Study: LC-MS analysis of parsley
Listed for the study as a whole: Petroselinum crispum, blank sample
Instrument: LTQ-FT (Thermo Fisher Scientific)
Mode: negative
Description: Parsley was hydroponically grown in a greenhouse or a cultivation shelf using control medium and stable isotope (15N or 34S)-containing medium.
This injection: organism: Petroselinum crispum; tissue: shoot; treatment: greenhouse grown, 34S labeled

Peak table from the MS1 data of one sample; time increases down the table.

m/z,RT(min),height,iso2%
630.8781,9.61,6.9e4,-
744.8587,9.61,2.9e4,-
745.8598,9.61,2.4e4,-
746.8563,9.61,2.1e4,-
614.9006,9.61,2.0e4,-
387.9405,9.65,4.5e4,-
586.9059,9.65,1.7e4,51
602.8833,9.71,4.3e4,58
874.8169,9.71,2.0e4,-
732.8411,9.71,1.8e4,-
631.8792,9.74,3.6e4,-
875.8176,9.74,2.1e4,-
274.9569,9.77,9.8e4,6
404.9149,9.77,8.0e4,-
388.9374,9.77,5.5e4,12
876.8157,9.77,2.6e4,-
1005.7756,9.77,2.0e4,-
273.9601,9.81,8.3e4,14
761.8367,9.81,4.2e4,-
1006.7742,9.81,2.2e4,-
632.8753,9.84,3.3e4,-
648.8526,9.84,3.1e4,-
403.9180,9.88,7.0e4,13
762.8331,9.88,3.9e4,-
290.9345,9.88,3.1e4,-
890.7943,9.88,2.7e4,-
1020.7529,9.88,1.8e4,99
419.8952,9.91,2.1e4,-
504.8808,9.91,1.7e4,-
769.8244,9.91,1.6e4,-
304.9144,9.95,9.3e4,-
776.8134,9.95,8.4e4,41
760.8361,9.95,6.1e4,-
792.7912,9.95,5.4e4,29
906.7722,9.95,2.8e4,57
834.8044,9.95,1.8e4,-
618.8607,9.98,8.6e4,35
891.7951,9.98,2.4e4,49
434.8725,10.02,6.4e4,-
678.8108,10.02,6.3e4,14
634.8386,10.02,3.4e4,-
808.7692,10.02,2.2e4,-
581.6205,10.02,1.8e4,-
922.7501,10.05,1.8e4,-
564.8306,10.09,3.2e4,-
364.8701,10.71,3.2e4,-
212.9212,10.75,2.8e4,-
1052.5358,10.79,9.2e4,-
700.7155,10.79,7.4e4,42
784.6767,10.79,7.1e4,53
616.7543,10.79,6.9e4,35
868.6386,10.79,6.4e4,66
759.6696,10.79,6.4e4,19
532.7930,10.79,5.6e4,-
952.5999,10.79,5.2e4,67
1136.4971,10.79,5.2e4,102
758.6702,10.79,4.7e4,-
674.7091,10.79,4.6e4,-
888.6082,10.79,4.2e4,-
843.6309,10.79,4.0e4,38
804.6466,10.79,3.9e4,-
927.5923,10.79,3.8e4,39
972.5701,10.79,3.7e4,-
448.8316,10.79,3.6e4,-
1222.4570,10.79,3.5e4,35
720.6848,10.79,3.3e4,-
842.6317,10.79,3.2e4,-
1036.5614,10.79,3.0e4,91
1011.5540,10.79,3.0e4,-
926.5932,10.79,3.0e4,-
709.7011,10.79,2.9e4,-
636.7244,10.79,2.7e4,-
793.6628,10.79,2.6e4,23
835.6437,10.79,2.6e4,-
751.6825,10.79,2.6e4,23
877.6248,10.79,2.5e4,-
792.6641,10.79,2.5e4,-
887.6119,10.79,2.5e4,-
919.6058,10.79,2.4e4,43
534.7912,10.79,2.3e4,-
834.6445,10.79,2.3e4,-
878.6230,10.79,2.3e4,-
971.5732,10.79,2.3e4,-
708.7027,10.79,2.3e4,-
750.6827,10.79,2.2e4,-
961.5860,10.79,2.1e4,59
1095.5145,10.79,2.0e4,59
1140.4947,10.79,2.0e4,-
667.7206,10.79,2.0e4,-
1003.5670,10.79,2.0e4,-
552.7634,10.79,1.9e4,-
876.6254,10.79,1.9e4,-
1010.5553,10.79,1.9e4,-
1045.5476,10.79,1.8e4,-
666.7217,10.79,1.7e4,-
675.7078,10.83,4.9e4,15
1306.4197,10.83,2.7e4,-
1220.4583,10.83,2.5e4,-
1120.5224,10.83,2.4e4,95
836.6429,10.83,2.3e4,-
892.5641,10.92,5.6e4,-
986.4768,10.92,2.4e4,-
1068.4408,10.92,2.4e4,-
474.7555,10.92,2.3e4,-
581.5891,10.92,1.8e4,-
732.5932,10.95,5.4e4,-
646.6365,10.95,4.4e4,-
266.8790,10.95,3.4e4,-
908.4691,10.95,3.2e4,-
524.7194,10.95,3.1e4,-
350.8402,10.95,2.4e4,-
302.8389,10.95,2.0e4,-
564.6711,10.99,4.6e4,-
562.6752,10.99,4.5e4,-
824.5075,10.99,3.7e4,-
822.5112,10.99,3.2e4,-
440.7579,10.99,3.0e4,-
738.5497,10.99,2.9e4,-
740.5461,10.99,2.9e4,-
700.5938,10.99,2.8e4,-
632.6350,10.99,2.8e4,-
702.5902,10.99,2.7e4,-
578.6772,10.99,2.7e4,-
402.8021,10.99,2.6e4,-
526.7154,10.99,2.6e4,-
442.7536,10.99,2.5e4,-
404.7978,10.99,2.5e4,-
830.4636,10.99,2.5e4,-
832.4602,10.99,2.5e4,-
616.6330,10.99,2.5e4,-
906.4731,10.99,2.5e4,-
494.7155,10.99,2.5e4,-
992.4321,10.99,2.5e4,-
650.6300,10.99,2.4e4,-
580.6737,10.99,2.4e4,-
618.6294,10.99,2.1e4,-
998.3870,10.99,2.1e4,-
320.8365,10.99,2.1e4,-
318.8407,10.99,2.1e4,-
492.7200,10.99,1.8e4,-
496.7110,10.99,1.8e4,-
1000.3833,10.99,1.7e4,-
356.7965,10.99,1.7e4,-
914.4256,10.99,1.6e4,-
648.6326,11.03,5.5e4,-
304.8348,11.03,4.2e4,-
566.6691,11.03,2.0e4,-
388.7960,11.07,6.5e4,-
472.7573,11.07,6.4e4,-
816.5549,11.07,5.8e4,-
984.4793,11.07,4.6e4,-
900.5166,11.07,4.6e4,-
730.5973,11.07,4.1e4,-
554.7232,11.07,4.0e4,-
814.5590,11.07,3.6e4,-
898.5201,11.07,3.0e4,-
386.8003,11.07,2.9e4,-
818.5522,11.07,2.9e4,-
902.5142,11.07,2.6e4,-
982.4823,11.07,2.3e4,-
734.5909,11.07,2.3e4,-
390.7942,11.07,1.9e4,-
1070.4384,11.07,1.9e4,-
650.0318,11.07,1.8e4,-
770.5994,11.07,1.6e4,-
556.7190,11.11,9.7e4,-
808.6031,11.11,9.4e4,47
724.6410,11.11,9.2e4,-
892.5641,11.11,7.3e4,-
976.5262,11.11,5.9e4,-
726.6390,11.11,5.2e4,-
978.5238,11.11,4.8e4,-
894.5617,11.11,4.6e4,-
558.7171,11.11,4.3e4,-
722.6447,11.11,3.8e4,-
638.6842,11.11,3.6e4,-
806.6073,11.11,3.2e4,-
470.7617,11.11,3.1e4,-
721.6645,11.11,2.0e4,-
792.6294,11.11,1.9e4,-
766.6227,11.11,1.8e4,-
624.7061,11.11,1.8e4,-
960.5513,11.11,1.7e4,-
1314.3699,11.11,1.7e4,-
720.6656,11.11,1.7e4,-
683.6590,11.11,1.6e4,-
1062.4864,11.14,3.0e4,-
1146.4477,11.14,2.7e4,-
1230.4080,11.14,2.4e4,-
1312.3705,11.14,2.3e4,-
1228.4104,11.14,2.0e4,-
333.0595,11.18,4.6e4,-
584.9436,11.18,2.5e4,-
364.8700,11.18,2.4e4,-
836.8266,11.18,2.0e4,-
603.0040,11.21,4.6e4,-
532.7929,11.21,3.8e4,-
594.8683,11.21,3.5e4,-
968.6684,11.21,3.1e4,-
800.7463,11.21,3.1e4,-
